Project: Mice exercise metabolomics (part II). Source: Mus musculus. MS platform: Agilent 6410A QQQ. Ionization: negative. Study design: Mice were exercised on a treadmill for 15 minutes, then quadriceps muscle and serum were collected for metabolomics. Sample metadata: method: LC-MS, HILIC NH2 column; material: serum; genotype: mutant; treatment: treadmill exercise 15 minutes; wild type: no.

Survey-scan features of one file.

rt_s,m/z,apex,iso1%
450,194.991,8.3e2,-
450,840.534,7.9e2,-
451,514.283,7.9e2,-
452,208.935,3.5e3,-
452,194.052,1.6e3,-
452,274.178,1.4e3,-
452,163.041,1.0e3,-
452,482.122,8.4e2,-
453,394.976,8.3e2,-
454,417.072,1.4e3,33
454,286.912,1.3e3,-
454,162.841,9.5e2,-
455,154.947,1.8e3,-
455,597.098,9.6e2,-
456,210.932,1.7e3,-
456,236.094,9.6e2,-
456,347.090,9.5e2,-
456,280.988,9.3e2,-
457,238.028,1.3e3,-
458,140.987,2.4e3,-
459,540.142,2.0e3,-
459,184.098,1.1e3,-
460,208.072,2.0e3,-
460,325.023,1.8e3,-
460,188.103,1.0e3,-
460,148.040,8.8e2,-
461,274.054,3.0e3,-
461,141.017,2.0e3,-
461,345.091,1.9e3,28
461,189.110,1.7e3,-
461,329.235,1.0e3,-
461,129.092,9.5e2,-
461,341.032,8.8e2,-
461,171.100,8.5e2,-
462,263.056,2.0e3,-
462,160.843,1.0e3,-
462,203.104,9.6e2,-
462,188.106,8.3e2,-
463,182.011,2.2e3,-
463,182.050,2.1e3,-
